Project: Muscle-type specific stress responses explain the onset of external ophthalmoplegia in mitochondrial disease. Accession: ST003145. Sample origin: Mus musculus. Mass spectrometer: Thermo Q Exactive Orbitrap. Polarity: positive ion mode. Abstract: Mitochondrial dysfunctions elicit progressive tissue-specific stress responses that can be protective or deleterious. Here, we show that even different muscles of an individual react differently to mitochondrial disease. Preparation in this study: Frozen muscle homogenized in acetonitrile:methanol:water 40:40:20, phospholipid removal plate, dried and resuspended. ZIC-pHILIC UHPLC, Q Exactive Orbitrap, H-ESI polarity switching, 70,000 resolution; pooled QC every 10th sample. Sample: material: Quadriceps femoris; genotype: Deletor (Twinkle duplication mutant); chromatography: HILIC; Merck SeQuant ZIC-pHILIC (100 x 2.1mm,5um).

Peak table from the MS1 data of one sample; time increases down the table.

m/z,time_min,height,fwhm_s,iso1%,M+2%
602.580,9.14,1.6e5,10,-,-
576.556,9.14,1.5e5,10,-,-
141.582,9.16,1.6e6,10,-,-
282.156,9.16,1.6e6,10,13,-
59.061,9.16,1.1e6,12,-,-
320.722,9.16,1.0e6,15,-,-
360.717,9.16,3.8e5,16,-,-
474.603,9.16,3.7e5,13,-,-
460.674,9.16,3.6e5,15,-,-
512.577,9.16,2.4e5,12,-,-
396.652,9.16,2.2e5,10,-,-
534.606,9.16,2.0e5,13,-,-
156.102,9.18,3.8e5,9,-,-
404.665,9.18,3.0e5,15,-,-
502.624,9.18,2.3e5,13,-,-
158.154,9.18,2.3e5,15,-,-
342.683,9.18,2.2e5,9,-,-
508.582,9.18,1.7e5,9,-,-
736.515,9.18,1.5e5,6,-,-
318.725,9.20,2.2e6,15,-,-
400.670,9.20,1.3e6,15,-,-
408.626,9.20,9.3e5,9,-,-
390.660,9.20,5.7e5,13,-,-
266.753,9.20,5.5e5,10,-,-
562.627,9.20,4.4e5,17,-,-
462.671,9.20,4.4e5,15,-,-
362.714,9.20,4.3e5,16,-,-
536.604,9.20,4.2e5,14,-,-
436.647,9.20,4.0e5,14,-,-
510.580,9.20,3.0e5,12,-,-
558.489,9.20,3.0e5,8,-,-
564.625,9.20,2.9e5,14,-,-
466.590,9.20,2.8e5,13,-,-
364.712,9.20,2.8e5,13,-,-
538.601,9.20,2.7e5,14,-,-
468.587,9.20,2.7e5,12,-,-
472.606,9.20,2.6e5,12,-,-
248.787,9.20,2.6e5,14,-,-
438.645,9.20,2.6e5,10,-,-
476.600,9.20,2.5e5,13,-,-
550.533,9.20,1.6e5,10,-,-
440.642,9.20,1.6e5,7,-,-
199.970,9.20,1.6e5,6,-,-
277.195,9.20,1.5e5,9,-,-
584.512,9.20,1.5e5,8,-,-
338.688,9.22,2.9e6,10,-,-
334.693,9.22,2.4e6,12,-,-
264.756,9.22,2.3e6,12,-,-
224.128,9.22,2.3e6,23,16,-
316.728,9.22,1.6e6,17,-,-
410.623,9.22,1.4e6,9,-,-
412.621,9.22,1.3e6,9,-,-
340.686,9.22,1.1e6,10,-,-
484.556,9.22,9.8e5,9,-,-
486.553,9.22,9.4e5,9,-,-
392.657,9.22,8.9e5,14,-,-
225.618,9.22,7.9e5,13,-,-
488.551,9.22,5.7e5,8,-,-
482.559,9.22,4.0e5,8,-,-
202.180,9.22,3.8e5,16,-,-
560.486,9.22,3.5e5,7,-,-
322.720,9.22,3.3e5,12,-,-
141.999,9.22,2.7e5,9,-,-
239.832,9.22,2.6e5,9,-,-
416.615,9.22,2.5e5,7,-,-
562.483,9.22,2.4e5,9,-,-
490.548,9.22,2.4e5,8,-,-
315.761,9.22,2.0e5,7,-,-
218.902,9.22,2.0e5,7,-,-
548.535,9.22,1.8e5,9,-,-
564.480,9.22,1.8e5,7,-,-
116.891,9.24,2.1e6,17,-,-
190.823,9.24,1.3e6,13,-,-
100.076,9.24,8.7e5,17,-,-
414.618,9.24,6.2e5,10,-,-
194.118,9.24,6.1e5,27,-,-
171.149,9.24,5.6e5,26,-,-
394.655,9.24,5.3e5,15,-,-
81.988,9.24,3.9e5,16,-,-
241.829,9.24,3.0e5,8,-,-
217.911,9.24,3.0e5,10,-,-
464.668,9.24,2.8e5,14,-,-
139.123,9.24,2.4e5,12,-,-
268.994,9.24,2.3e5,7,-,-
192.821,9.24,2.2e5,12,-,-
198.186,9.24,1.9e5,5,-,-
87.044,9.24,1.8e5,6,-,-
131.082,9.24,1.7e5,7,-,-
220.900,9.24,1.7e5,6,-,-
238.092,9.24,1.7e5,6,-,-
634.418,9.24,1.5e5,7,-,-
178.107,9.26,6.5e5,10,-,-
204.123,9.26,5.8e5,8,-,-
386.240,9.26,4.3e5,14,-,-
136.022,9.26,3.3e5,20,-,-
167.049,9.28,1.9e6,8,-,-
156.587,9.28,1.8e6,6,-,-
185.590,9.28,5.9e5,5,-,-
214.091,9.28,5.7e5,22,-,-
205.004,9.28,5.2e5,8,-,-
538.840,9.28,4.8e5,5,-,-
190.108,9.28,4.2e5,21,-,-
246.109,9.28,2.8e5,7,-,-
330.733,9.28,2.0e5,16,-,-
466.904,9.30,1.6e6,7,-,-
540.837,9.30,6.4e5,6,-,-
468.902,9.30,6.2e5,5,-,-
72.044,9.30,2.0e5,6,-,-
464.907,9.32,2.1e6,5,-,-
376.788,9.34,2.7e6,7,-,-
349.118,9.34,1.5e6,10,-,-
490.930,9.34,1.2e6,5,-,-
476.745,9.34,1.1e6,8,-,-
428.930,9.34,1.1e6,5,-,-
378.786,9.34,9.1e5,6,-,-
492.928,9.34,8.5e5,7,-,-
438.788,9.34,7.9e5,5,-,-
414.744,9.34,6.1e5,6,-,-
176.868,9.34,5.7e5,17,-,-
478.742,9.34,4.4e5,6,-,-
416.742,9.34,3.9e5,6,-,-
241.033,9.36,1.9e6,19,-,-
338.832,9.36,1.6e6,8,-,-
351.159,9.36,1.4e6,9,-,-
538.745,9.36,5.1e5,8,-,-
454.954,9.38,2.7e6,19,-,-
95.060,9.38,2.2e6,6,-,-
418.996,9.38,1.2e6,20,-,-
616.910,9.38,1.0e6,17,-,-
456.952,9.38,9.1e5,17,-,-
554.910,9.38,7.4e5,5,-,-
150.066,9.38,6.7e5,6,-,-
61.906,9.38,3.5e5,6,-,-
124.087,9.40,2.8e6,15,-,-
153.066,9.40,2.7e6,16,-,-
109.076,9.40,2.1e6,12,-,-
194.093,9.40,1.7e6,17,-,-
126.103,9.40,1.5e6,16,-,-
241.106,9.41,2.4e6,12,-,-
258.110,9.41,1.7e6,12,-,-
240.730,9.41,9.9e5,14,-,-
795.031,9.41,6.7e5,14,-,-
150.103,9.43,8.7e5,15,-,-
66.123,9.43,4.0e5,10,-,-
95.060,9.45,2.7e6,9,-,-
60.281,9.45,2.6e6,16,-,-
180.113,9.45,1.4e6,10,-,-
715.180,9.45,1.2e6,10,-,-
286.116,9.45,1.2e6,10,-,-
576.643,9.45,1.0e6,8,-,-
595.620,9.45,8.5e5,12,-,-
240.832,9.45,6.7e5,9,-,-
61.906,9.45,6.3e5,8,-,-
68.049,9.45,6.3e5,14,-,-
91.688,9.45,3.8e5,17,-,-
797.286,9.47,2.7e6,8,51,-
759.329,9.47,2.7e6,7,54,-
280.082,9.47,1.4e6,13,-,-
721.373,9.47,1.4e6,7,-,-
677.224,9.47,1.4e6,8,-,-
121.567,9.47,1.4e6,17,-,-
57.689,9.47,1.1e6,8,-,-
645.098,9.47,9.2e5,8,-,-
57.688,9.47,6.4e5,8,-,-
696.202,9.49,1.2e6,9,83,-
658.246,9.49,1.2e6,7,-,-
734.157,9.49,1.1e6,8,-,-
81.045,9.49,7.6e5,43,-,-
122.070,9.51,6.4e5,7,-,-
241.153,9.53,1.8e6,21,-,-
695.076,9.53,1.8e6,14,-,-
241.169,9.53,1.5e6,17,-,-
241.095,9.53,1.3e6,16,59,-
241.099,9.53,1.1e6,14,-,-
418.001,9.53,9.5e5,16,-,-
134.081,9.53,9.0e5,9,-,-
138.600,9.55,1.4e6,9,-,-
518.952,9.55,9.4e5,20,-,-
554.909,9.55,5.8e5,9,-,-
310.113,9.57,5.3e5,7,-,-
150.066,9.57,3.8e5,9,-,-
474.056,9.59,2.0e6,8,-,-
452.217,9.59,1.5e6,14,-,-
476.054,9.59,5.1e5,5,-,-
140.918,9.59,4.6e5,14,-,-
372.875,9.59,3.6e5,5,-,-
334.920,9.59,3.2e5,8,-,-
234.963,9.61,2.0e6,8,-,-
338.832,9.61,1.9e6,14,-,-
205.118,9.61,1.1e6,10,-,-
272.919,9.61,8.7e5,8,-,-
574.011,9.61,6.8e5,6,-,-
239.139,9.61,5.1e5,14,-,-
356.156,9.61,4.6e5,9,-,-
139.101,9.61,3.0e5,6,-,-
60.045,9.61,1.9e5,19,-,-
401.214,9.63,2.0e6,12,23,-
285.156,9.63,1.4e6,9,-,-
176.882,9.63,4.6e5,14,-,-
176.866,9.63,4.3e5,7,-,-
371.845,9.63,4.1e5,8,-,-
595.802,9.63,3.9e5,8,-,-
236.838,9.63,3.2e5,10,-,-
119.090,9.63,2.7e5,14,-,-
380.784,9.63,2.1e5,8,-,-
333.889,9.65,2.6e6,10,-,-
332.147,9.65,1.3e6,9,15,-
191.103,9.65,1.2e6,8,-,-
433.846,9.65,1.1e6,9,-,-
395.890,9.65,9.9e5,12,-,-
589.298,9.65,9.2e5,10,-,-
352.991,9.65,8.8e5,8,-,-
56.050,9.65,6.3e5,13,-,-
221.042,9.65,6.1e5,10,-,-
440.786,9.65,5.1e5,9,-,-
274.187,9.65,4.5e5,9,-,-
232.040,9.65,4.4e5,14,-,-
471.802,9.65,3.5e5,8,-,-
370.103,9.65,3.1e5,7,-,-
397.888,9.65,3.1e5,9,-,-
148.097,9.65,2.3e5,9,-,-
158.154,9.65,1.6e5,10,-,-
171.113,9.67,2.3e6,22,13,-
138.919,9.67,1.9e6,15,-,-
180.872,9.67,1.5e6,12,-,-
235.931,9.67,1.2e6,10,-,-
194.085,9.67,1.0e6,23,-,-
335.887,9.67,8.2e5,8,-,-
295.934,9.67,8.0e5,9,-,-
238.876,9.67,5.8e5,13,-,-
190.107,9.67,4.4e5,21,-,-
640.698,9.67,4.3e5,10,-,-
540.742,9.67,3.9e5,9,-,-
241.232,9.67,3.8e5,5,-,-
251.944,9.67,3.8e5,7,-,-
277.095,9.67,2.8e5,8,-,-
452.948,9.67,2.5e5,6,-,-
497.844,9.67,2.1e5,5,-,-
234.840,9.69,2.3e6,13,-,-
378.786,9.69,1.5e6,10,-,-
370.754,9.69,1.2e6,10,-,-
414.744,9.69,1.1e6,10,-,-
478.742,9.69,8.9e5,13,-,-
538.744,9.69,8.3e5,13,-,-
372.752,9.69,5.1e5,8,-,-
129.066,9.69,5.1e5,9,-,-
576.700,9.69,4.1e5,10,-,-
435.844,9.69,4.0e5,9,-,-
318.784,9.69,3.8e5,10,-,-
261.048,9.69,3.2e5,7,-,-
676.656,9.69,3.1e5,7,-,-
189.087,9.69,2.9e5,6,-,-
216.868,9.69,2.6e5,7,-,-
695.757,9.69,2.5e5,6,-,-
229.155,9.69,2.2e5,7,-,-
358.197,9.69,2.0e5,7,-,-
316.786,9.70,2.6e6,13,-,-
60.081,9.70,1.7e6,5,-,-
476.744,9.70,1.6e6,10,-,-
438.788,9.70,1.2e6,14,-,-
59.061,9.70,1.1e6,17,-,-
416.742,9.70,4.9e5,8,-,-
146.081,9.70,3.4e5,12,-,-
578.698,9.70,2.9e5,8,-,-
298.813,9.70,2.4e5,7,-,-
280.828,9.70,2.3e5,8,-,-
346.107,9.70,1.8e5,7,-,-
638.701,9.72,7.6e5,10,-,-
222.112,9.72,4.8e5,19,-,-
194.118,9.72,4.5e5,16,-,-
225.131,9.72,2.7e5,12,-,-
94.926,9.72,2.6e5,6,-,-
243.981,9.72,2.3e5,6,-,-
74.060,9.74,2.6e6,6,-,-
160.901,9.74,8.2e5,14,-,-
171.149,9.74,5.8e5,26,-,-
240.874,9.74,1.6e5,7,-,-
247.140,9.76,1.9e6,8,10,-
230.922,9.76,9.3e5,6,-,-
358.947,9.76,7.0e5,5,-,-
100.076,9.76,3.9e5,23,-,-
275.124,9.76,3.2e5,9,-,-
442.056,9.76,2.7e5,6,-,-
179.877,9.76,2.0e5,10,-,-
259.898,9.78,2.0e6,6,-,-
283.879,9.78,1.8e6,6,-,-
143.048,9.78,1.8e6,3,-,-
401.846,9.78,1.2e6,5,-,-
341.844,9.78,1.1e6,7,-,-
439.802,9.78,1.0e6,6,-,-
395.812,9.78,8.0e5,6,-,-
301.890,9.78,7.3e5,6,-,-
501.802,9.78,6.6e5,5,-,-
104.107,9.78,6.3e5,6,-,-
334.022,9.78,4.7e5,7,-,-
86.096,9.78,3.7e5,7,-,-
403.844,9.78,3.1e5,5,-,-
202.933,9.78,2.6e5,5,-,-
507.154,9.78,1.8e5,5,-,-
459.036,9.80,1.7e6,5,-,-
527.875,9.80,1.2e6,6,-,-
464.861,9.80,1.1e6,6,-,-
420.871,9.80,1.0e6,5,-,-
553.169,9.80,7.5e5,6,-,-
422.868,9.80,4.5e5,5,-,-
283.110,9.80,4.4e5,8,-,-
177.069,9.80,4.0e5,13,-,-
362.084,9.80,3.7e5,7,-,-
236.992,9.80,3.5e5,8,-,-
217.107,9.80,3.1e5,17,-,-
245.924,9.82,2.7e6,7,-,-
366.902,9.82,2.5e6,6,-,-
184.073,9.82,2.4e6,9,-,-
408.894,9.82,1.3e6,6,-,-
421.081,9.82,1.2e6,7,-,-
328.946,9.82,1.1e6,6,-,-
491.916,9.82,9.3e5,6,-,-
203.223,9.82,7.8e5,22,-,-
533.909,9.82,6.5e5,6,-,-
262.103,9.82,6.0e5,6,-,-
366.144,9.82,5.9e5,7,-,-
495.953,9.82,5.6e5,5,-,-
247.922,9.82,4.6e5,5,-,-
410.891,9.82,4.5e5,6,-,-
305.145,9.82,3.1e5,10,-,-
185.960,9.82,2.8e5,7,-,-
148.043,9.82,2.6e5,12,-,-
59.073,9.82,2.5e5,7,-,-
166.086,9.82,2.3e5,6,-,-
138.066,9.82,2.3e5,14,-,-
71.072,9.82,1.9e5,8,-,-
329.005,9.82,1.6e5,10,-,-
259.108,9.84,1.4e6,9,-,-
104.107,9.84,1.4e6,5,-,-
284.107,9.84,1.4e6,9,-,-
614.933,9.84,1.4e6,5,-,-
578.975,9.84,8.5e5,7,-,-
64.526,9.84,7.3e5,9,-,-
446.159,9.84,6.9e5,9,-,-
58.065,9.84,6.7e5,9,-,-
219.027,9.84,6.5e5,13,-,-
546.095,9.84,5.2e5,5,-,-
86.096,9.84,4.9e5,8,-,-
273.119,9.84,4.8e5,5,-,-
290.989,9.84,4.2e5,7,-,-
576.978,9.86,2.3e6,7,-,-
701.992,9.86,1.4e6,6,39,-
125.000,9.86,1.1e6,8,-,-
332.982,9.86,5.2e5,6,-,-
71.073,9.86,3.8e5,7,-,-
745.981,9.86,3.7e5,6,-,-
345.078,9.86,2.8e5,7,-,-
58.064,9.86,2.5e5,9,-,-
180.087,9.86,2.3e5,6,-,-
255.145,9.88,2.4e6,8,-,-
258.129,9.88,1.0e6,9,-,-
218.109,9.88,5.0e5,7,-,-
126.062,9.88,4.8e5,7,-,-
164.977,9.88,4.2e5,7,-,-
508.140,9.88,2.3e5,5,-,-
288.992,9.90,2.5e6,10,-,-
543.016,9.90,4.7e5,6,-,-
198.097,9.90,4.0e5,10,-,-
174.087,9.90,3.6e5,9,-,-
789.050,9.92,1.8e6,9,42,-
645.058,9.92,9.2e5,7,-,-
707.565,9.92,9.1e5,6,-,-
395.073,9.92,8.3e5,8,-,-
727.542,9.92,7.0e5,7,-,-
653.571,9.92,6.7e5,6,-,-
562.082,9.92,6.1e5,8,-,-
59.890,9.92,5.1e5,7,-,-
148.004,9.92,4.0e5,9,-,-
751.095,9.94,1.9e6,10,-,-
145.044,9.94,1.3e6,12,-,-
726.542,9.94,8.6e5,6,-,-
55.673,9.94,8.1e5,9,-,-
169.044,9.94,5.2e5,10,-,-
348.070,9.96,2.6e6,8,-,-
643.106,9.96,1.6e6,10,-,-
768.121,9.96,1.4e6,8,-,-
295.026,9.96,1.1e6,13,-,-
634.594,9.96,7.0e5,6,-,-
55.672,9.96,4.9e5,8,-,-
125.984,9.98,1.5e6,20,-,-
206.048,9.98,1.3e6,6,-,-
127.019,10.00,1.9e6,21,-,-
545.076,10.01,2.6e6,16,-,-
757.150,10.01,2.0e6,7,-,-
126.015,10.01,1.7e6,10,-,-
590.113,10.01,1.4e6,9,-,-
763.203,10.03,2.3e6,9,-,-
56.346,10.03,5.9e5,7,-,-
125.985,10.05,1.0e6,13,-,-
670.090,10.05,6.6e5,8,-,-
382.106,10.07,2.4e6,14,-,-
769.258,10.07,2.2e6,6,-,-
525.285,10.09,1.8e6,8,-,-
650.299,10.09,1.3e6,7,-,-
634.131,10.09,1.2e6,12,-,-
